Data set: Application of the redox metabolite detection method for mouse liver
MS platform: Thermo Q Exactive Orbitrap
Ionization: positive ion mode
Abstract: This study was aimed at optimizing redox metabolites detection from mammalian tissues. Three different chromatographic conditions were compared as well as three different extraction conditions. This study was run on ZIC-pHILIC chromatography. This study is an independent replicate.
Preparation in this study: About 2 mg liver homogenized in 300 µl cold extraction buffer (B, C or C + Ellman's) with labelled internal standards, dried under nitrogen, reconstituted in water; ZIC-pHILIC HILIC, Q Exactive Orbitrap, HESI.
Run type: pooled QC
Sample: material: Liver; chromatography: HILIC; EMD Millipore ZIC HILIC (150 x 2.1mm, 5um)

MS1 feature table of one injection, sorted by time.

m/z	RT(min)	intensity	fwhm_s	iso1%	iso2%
588.447	7.11	6.5e4	26	38	-
77.091	7.11	5.2e4	17	-	-
616.478	7.11	5.2e4	12	-	-
221.074	7.11	4.0e4	95	-	-
143.040	7.11	3.0e4	57	-	-
268.014	7.11	2.6e4	9	-	-
535.265	7.11	2.6e4	29	-	-
288.203	7.14	1.2e5	23	-	-
572.488	7.14	1.1e5	133	40	-
176.092	7.14	5.4e4	18	-	-
158.986	7.14	5.3e4	109	-	-
178.123	7.14	4.4e4	101	-	-
310.176	7.14	3.4e4	15	-	-
238.086	7.14	3.2e4	14	-	-
216.123	7.14	3.2e4	35	-	-
305.121	7.14	3.0e4	8	-	-
246.095	7.14	2.6e4	9	-	-
223.169	7.14	2.4e4	15	-	-
332.170	7.16	5.6e4	15	-	-
260.197	7.16	3.7e4	24	-	-
127.075	7.16	3.6e4	128	-	-
270.218	7.16	3.5e4	38	-	-
172.141	7.16	2.9e4	44	-	-
217.155	7.16	2.5e4	8	-	-
233.175	7.19	6.1e4	202	-	-
208.191	7.19	4.7e4	166	-	-
123.081	7.19	3.7e4	95	-	-
244.094	7.19	3.0e4	11	-	-
471.014	7.19	2.5e4	15	-	-
152.057	7.21	1.9e5	20	-	-
808.146	7.21	1.8e5	17	27	-
449.032	7.21	8.5e4	20	-	-
227.114	7.21	7.1e4	17	-	-
322.055	7.21	6.0e4	20	-	-
488.301	7.21	4.6e4	128	-	-
148.025	7.21	4.2e4	149	-	-
276.144	7.21	4.1e4	15	-	-
147.076	7.21	3.0e4	36	-	-
317.149	7.21	2.6e4	18	-	-
336.105	7.21	2.5e4	12	-	-
257.124	7.24	1.2e5	33	-	-
439.101	7.24	8.3e4	18	-	-
348.070	7.24	6.8e4	20	-	-
830.128	7.24	6.8e4	18	-	-
150.998	7.24	6.6e4	17	-	-
824.149	7.24	5.5e4	18	-	-
457.112	7.24	5.0e4	18	-	-
852.108	7.24	3.1e4	9	-	-
220.118	7.24	2.6e4	20	-	-
270.279	7.24	2.4e4	27	-	-
364.342	7.24	2.2e4	15	-	-
182.190	7.26	8.3e4	62	-	-
116.066	7.29	7.3e4	12	-	-
221.138	7.29	3.4e4	86	-	-
157.122	7.29	3.1e4	42	-	-
157.170	7.29	2.9e4	42	-	-
208.045	7.31	8.6e4	26	-	-
144.029	7.31	3.6e4	21	-	-
172.980	7.31	2.4e4	9	-	-
305.303	7.31	2.2e4	15	-	-
225.072	7.34	1.5e5	23	-	-
116.066	7.34	9.0e4	11	-	-
885.134	7.34	8.6e4	17	-	-
192.123	7.34	8.5e4	20	-	-
332.095	7.34	7.2e4	21	-	-
310.113	7.34	3.5e4	17	-	-
293.196	7.34	2.4e4	8	-	-
144.066	7.34	2.3e4	12	-	-
230.027	7.36	1.4e5	27	-	-
262.091	7.36	1.4e5	26	-	-
190.035	7.36	1.1e5	26	-	-
116.074	7.36	7.6e4	15	-	-
264.107	7.36	5.3e4	20	-	-
168.123	7.36	5.0e4	158	-	-
74.098	7.36	3.5e4	35	-	-
117.077	7.36	3.4e4	12	-	-
254.994	7.36	3.3e4	11	-	-
116.037	7.36	3.2e4	17	-	-
196.091	7.36	2.9e4	14	-	-
169.134	7.36	2.8e4	14	-	-
198.113	7.36	2.2e4	15	-	-
117.068	7.39	7.6e4	15	-	-
242.125	7.39	7.5e4	18	-	-
218.139	7.39	6.6e4	23	-	-
241.117	7.39	6.2e4	20	-	-
206.102	7.39	4.1e4	17	-	-
362.211	7.39	3.6e4	125	-	-
200.027	7.39	3.4e4	18	-	-
116.104	7.39	3.4e4	14	-	-
125.107	7.39	3.1e4	33	-	-
253.103	7.39	2.8e4	15	-	-
156.102	7.39	2.5e4	32	-	-
116.075	7.41	1.2e5	17	-	-
90.055	7.41	9.9e4	18	-	-
276.126	7.41	9.3e4	14	-	-
190.050	7.41	6.8e4	77	-	-
75.076	7.41	4.2e4	15	-	-
578.063	7.41	3.9e4	9	-	-
273.108	7.41	3.2e4	20	-	-
556.082	7.44	1.4e5	15	30	-
159.065	7.44	8.9e4	17	-	-
160.035	7.44	8.3e4	20	-	-
226.159	7.44	4.9e4	163	-	-
121.081	7.44	4.8e4	15	-	-
279.031	7.44	3.8e4	18	-	-
231.159	7.44	3.5e4	103	-	-
135.081	7.44	3.3e4	12	-	-
131.086	7.44	2.8e4	15	-	-
457.157	7.44	2.3e4	17	-	-
400.146	7.46	1.4e5	14	-	-
116.067	7.46	1.1e5	14	-	-
90.091	7.46	8.7e4	23	-	-
610.092	7.46	6.4e4	14	-	-
314.181	7.46	4.0e4	12	-	-
137.060	7.46	3.3e4	11	-	-
549.413	7.46	3.2e4	23	-	-
306.300	7.46	2.6e4	20	-	-
557.247	7.46	2.6e4	35	-	-
476.198	7.46	2.5e4	21	-	-
194.067	7.46	2.5e4	11	-	-
180.102	7.46	2.5e4	14	-	-
137.096	7.46	2.4e4	18	-	-
147.044	7.49	2.1e5	18	-	-
323.039	7.49	2.0e5	18	-	-
119.049	7.49	1.9e5	20	-	-
226.045	7.49	1.7e5	18	-	-
210.089	7.49	1.4e5	15	-	-
115.123	7.49	1.0e5	69	-	-
248.027	7.49	5.5e4	15	-	-
786.599	7.49	3.8e4	48	-	-
247.092	7.49	3.6e4	12	-	-
126.091	7.49	3.5e4	54	-	-
116.107	7.49	3.3e4	11	-	-
143.040	7.49	2.9e4	17	-	-
506.348	7.49	2.4e4	15	-	-
330.141	7.51	2.0e5	18	-	-
329.046	7.51	1.4e5	18	-	-
174.085	7.51	9.5e4	20	-	-
211.105	7.51	6.1e4	15	-	-
121.065	7.51	4.0e4	18	-	-
270.217	7.51	3.2e4	18	-	-
111.117	7.51	2.8e4	21	-	-
223.097	7.51	2.7e4	56	-	-
249.206	7.51	2.2e4	15	-	-
145.100	7.54	7.3e4	18	-	-
152.071	7.54	7.0e4	17	-	-
348.091	7.54	5.7e4	18	-	-
162.998	7.54	4.1e4	91	-	-
251.988	7.54	3.6e4	14	-	-
91.054	7.54	3.2e4	71	-	-
101.107	7.54	3.1e4	14	-	-
193.159	7.54	3.0e4	30	-	-
261.144	7.54	2.9e4	12	-	-
203.184	7.54	2.7e4	24	-	-
270.315	7.54	2.6e4	11	-	-
81.045	7.54	2.2e4	21	-	-
175.058	7.56	1.6e5	20	-	-
197.975	7.56	6.6e4	18	-	-
492.405	7.56	6.5e4	121	44	-
466.157	7.56	5.4e4	12	-	-
117.960	7.56	2.7e4	38	-	-
139.018	7.59	1.1e5	32	-	-
440.139	7.59	8.0e4	20	-	-
269.149	7.59	4.1e4	12	-	-
240.096	7.61	2.0e5	24	-	-
189.087	7.61	6.7e4	17	-	-
118.123	7.61	5.5e4	27	-	-
177.087	7.61	4.7e4	27	-	-
456.112	7.61	3.7e4	14	-	-
270.279	7.61	3.1e4	18	-	-
222.113	7.61	2.6e4	24	-	-
154.086	7.61	2.6e4	21	-	-
218.988	7.64	3.9e4	14	-	-
157.097	7.64	2.5e4	12	-	-
193.122	7.64	2.5e4	15	-	-
255.009	7.64	2.3e4	20	-	-
139.018	7.66	1.1e5	11	-	-
234.982	7.66	4.6e4	18	-	-
170.964	7.69	4.3e4	9	-	-
275.258	7.69	3.6e4	30	-	-
124.039	7.69	3.2e4	20	-	-
277.040	7.69	3.1e4	18	-	-
276.144	7.71	1.9e5	15	12	-
212.999	7.71	6.7e4	17	-	-
128.071	7.71	4.4e4	32	-	-
262.128	7.71	3.8e4	24	-	-
404.042	7.71	2.5e4	11	-	-
224.186	7.71	2.3e4	12	-	-
122.081	7.74	1.8e5	20	-	-
339.264	7.74	8.6e4	53	-	-
306.154	7.74	4.3e4	33	-	-
122.060	7.74	3.7e4	26	-	-
224.977	7.74	3.1e4	17	-	-
125.107	7.74	2.7e4	9	-	-
132.102	7.76	1.5e5	23	-	-
144.066	7.76	1.2e5	21	-	-
229.154	7.76	9.6e4	18	-	-
266.962	7.76	3.5e4	18	-	-
222.097	7.76	3.4e4	32	-	-
96.044	7.76	3.0e4	42	-	-
422.028	7.76	2.7e4	12	-	-
220.133	7.76	2.4e4	9	-	-
404.236	7.76	2.3e4	11	-	-
198.113	7.76	2.2e4	9	-	-
399.013	7.79	5.2e4	15	-	-
164.136	7.79	2.4e4	17	-	-
183.162	7.81	5.5e4	27	-	-
232.118	7.81	3.5e4	21	-	-
403.010	7.81	3.5e4	14	-	-
332.145	7.84	1.6e5	14	-	-
190.144	7.84	7.8e4	17	-	-
270.958	7.84	6.6e4	15	-	-
377.031	7.84	6.1e4	14	-	-
220.082	7.84	4.0e4	20	-	-
207.098	7.84	3.3e4	20	-	-
272.955	7.84	3.0e4	6	-	-
431.384	7.84	2.8e4	21	-	-
85.028	7.84	2.6e4	9	-	-
257.113	7.84	2.5e4	12	-	-
102.128	7.86	2.1e5	208	-	-
304.139	7.86	9.9e4	12	-	-
354.127	7.86	9.3e4	15	-	-
139.018	7.86	6.9e4	9	-	-
260.197	7.86	5.2e4	14	-	-
146.092	7.86	5.2e4	14	-	-
80.948	7.86	5.1e4	24	-	-
148.982	7.86	4.3e4	15	-	-
377.203	7.86	4.2e4	12	-	-
288.203	7.86	4.1e4	18	-	-
166.108	7.86	3.9e4	112	-	-
88.112	7.86	3.5e4	113	-	-
708.488	7.86	3.4e4	36	-	-
400.305	7.86	3.3e4	12	-	-
539.162	7.86	3.1e4	9	-	-
169.036	7.86	3.0e4	8	-	-
177.112	7.86	2.9e4	113	-	-
624.235	7.86	2.9e4	23	-	-
144.175	7.86	2.5e4	23	-	-
477.397	7.86	2.5e4	9	-	-
195.138	7.86	2.4e4	18	-	-
260.074	7.89	6.8e4	23	-	-
371.018	7.89	4.2e4	9	-	-
350.101	7.89	3.4e4	14	-	-
147.022	7.89	3.2e4	17	-	-
577.413	7.89	2.9e4	62	-	-
162.122	7.91	1.9e5	15	-	-
162.057	7.91	1.5e5	15	-	-
162.169	7.91	1.1e5	9	-	-
173.092	7.91	1.1e5	18	-	-
244.129	7.91	1.0e5	17	-	-
203.066	7.91	7.9e4	14	-	-
249.108	7.91	6.9e4	15	-	-
149.060	7.91	6.1e4	158	-	-
162.130	7.91	5.7e4	11	-	-
395.017	7.91	5.6e4	17	-	-
162.093	7.91	4.6e4	15	-	-
376.196	7.91	4.4e4	12	-	-
686.200	7.91	3.9e4	44	-	-
556.441	7.91	2.6e4	26	-	-
103.039	7.91	2.4e4	11	-	-
119.086	7.94	1.3e5	72	-	-
162.099	7.94	1.3e5	8	-	-
832.115	7.94	1.2e5	14	29	-
419.160	7.94	1.2e5	35	-	-
162.128	7.94	9.8e4	12	-	-
162.124	7.94	7.7e4	18	-	-
288.144	7.94	6.7e4	23	-	-
611.184	7.94	6.5e4	30	-	-
211.019	7.94	6.5e4	18	-	-
160.126	7.94	6.1e4	17	-	-
367.022	7.94	6.0e4	17	-	-
153.091	7.94	6.0e4	23	-	-
405.570	7.94	5.8e4	14	-	-
349.036	7.94	5.0e4	8	-	-
206.067	7.94	4.8e4	146	-	-
200.201	7.94	3.7e4	151	-	-
225.048	7.94	3.3e4	8	-	-
191.111	7.94	3.3e4	32	-	-
338.341	7.94	2.8e4	14	-	-
312.362	7.94	2.8e4	35	-	-
90.014	7.94	2.4e4	8	-	-
307.096	7.96	1.9e5	15	-	-
332.170	7.96	1.5e5	18	-	-
162.166	7.96	1.3e5	20	-	-
162.101	7.96	1.3e5	20	-	-
162.126	7.96	8.0e4	15	-	-
248.124	7.96	5.4e4	15	-	-
854.093	7.96	5.1e4	14	-	-
408.273	7.96	4.0e4	136	-	-
230.140	7.96	3.7e4	53	-	-
535.265	7.96	3.6e4	27	-	-
362.138	7.96	3.5e4	9	-	-
518.432	7.96	3.1e4	42	-	-
354.285	7.96	3.0e4	15	-	-
250.074	7.96	2.3e4	12	-	-
98.984	7.99	1.0e5	8	-	-
89.035	7.99	9.9e4	18	-	-
134.027	7.99	5.3e4	9	-	-
289.139	7.99	4.7e4	12	-	-
512.416	7.99	4.4e4	54	-	-
213.123	7.99	3.9e4	15	-	-
352.153	7.99	3.8e4	11	-	-
180.102	7.99	3.3e4	12	-	-
445.120	7.99	2.8e4	30	-	-
252.159	7.99	2.6e4	21	-	-
333.300	7.99	2.5e4	18	-	-
166.053	8.01	6.8e4	15	-	-
172.097	8.01	5.5e4	62	-	-
416.555	8.01	4.7e4	9	-	-
161.130	8.01	4.6e4	6	-	-
369.213	8.01	3.7e4	23	-	-
268.104	8.01	3.7e4	65	-	-
476.321	8.01	3.2e4	29	-	-
244.112	8.01	2.6e4	15	-	-
400.254	8.01	2.6e4	26	-	-
213.185	8.01	2.5e4	18	-	-
124.059	8.01	2.3e4	14	-	-
88.022	8.01	2.2e4	14	-	-
144.102	8.04	2.0e5	15	-	-
136.062	8.04	1.7e5	17	-	-
362.969	8.04	1.2e5	15	-	-
596.217	8.04	8.7e4	14	-	-
429.092	8.04	8.6e4	17	-	-
320.170	8.04	8.4e4	18	-	-
284.197	8.04	7.0e4	81	-	-
203.103	8.04	5.9e4	15	-	-
246.145	8.04	5.7e4	15	-	-
160.128	8.04	5.1e4	8	-	-
269.111	8.04	4.8e4	14	-	-
284.982	8.04	4.6e4	20	-	-
423.085	8.04	4.5e4	14	-	-
447.050	8.04	4.1e4	12	-	-
600.520	8.04	4.0e4	128	-	-
112.076	8.04	3.8e4	30	-	-
372.066	8.04	3.5e4	63	-	-
203.184	8.04	3.4e4	39	-	-
197.090	8.06	1.5e5	17	-	-
339.027	8.06	8.6e4	14	-	-
300.994	8.06	6.3e4	17	-	-
333.010	8.06	5.3e4	17	-	-
134.027	8.06	4.9e4	8	-	-
238.967	8.06	3.7e4	23	-	-
263.000	8.06	3.2e4	15	-	-
109.101	8.06	3.2e4	26	-	-
166.086	8.06	3.0e4	41	-	-
292.116	8.06	2.6e4	9	-	-
274.187	8.09	1.6e5	15	-	-
291.021	8.09	1.2e5	15	-	-
302.087	8.09	1.1e5	17	-	-
190.119	8.09	9.2e4	18	-	-
275.124	8.09	5.2e4	12	-	-
162.998	8.09	4.7e4	15	-	-
216.018	8.09	4.6e4	20	-	-
472.340	8.09	4.5e4	122	-	-
359.204	8.09	4.1e4	15	-	-
279.180	8.09	3.3e4	71	-	-
336.311	8.09	2.9e4	23	-	-
422.338	8.09	2.8e4	45	-	-
261.144	8.09	2.7e4	12	-	-
394.033	8.09	2.7e4	9	-	-
139.018	8.12	8.8e4	12	-	-
323.012	8.12	8.4e4	17	-	-
342.131	8.12	5.9e4	17	-	-
332.095	8.12	5.4e4	20	-	-
203.139	8.12	4.0e4	27	-	-
191.128	8.12	3.5e4	42	-	-
254.994	8.12	3.1e4	48	-	-
143.040	8.12	3.0e4	30	-	-
539.163	8.12	2.8e4	35	-	-
476.199	8.12	2.6e4	21	-	-
224.084	8.14	2.0e5	32	-	-
98.984	8.14	1.1e5	17	-	-
226.080	8.14	8.5e4	24	-	-
173.021	8.14	5.4e4	17	-	-
189.087	8.14	3.5e4	12	-	-
179.128	8.14	2.9e4	24	-	-
135.081	8.14	2.9e4	24	-	-
159.100	8.14	2.9e4	48	-	-
334.186	8.17	1.8e5	14	16	-
131.082	8.17	1.7e5	17	-	-
565.999	8.17	6.7e4	18	-	-
127.050	8.17	4.6e4	18	-	-
204.098	8.17	3.7e4	17	-	-
196.982	8.17	3.1e4	23	-	-
147.077	8.17	2.8e4	18	-	-
132.077	8.19	5.9e4	17	-	-
156.102	8.19	4.7e4	26	-	-
143.107	8.19	4.5e4	99	-	-
274.111	8.19	4.3e4	15	-	-
234.134	8.19	3.2e4	15	-	-
640.039	8.19	3.0e4	9	-	-
198.017	8.19	2.2e4	11	-	-
119.085	8.22	9.6e4	8	-	-
203.015	8.22	7.4e4	21	-	-
246.181	8.22	6.5e4	15	-	-
230.175	8.22	2.3e4	14	-	-
168.077	8.24	3.8e4	15	-	-
417.040	8.24	3.5e4	38	-	-
118.082	8.24	3.4e4	11	-	-
131.086	8.24	2.1e4	23	-	-
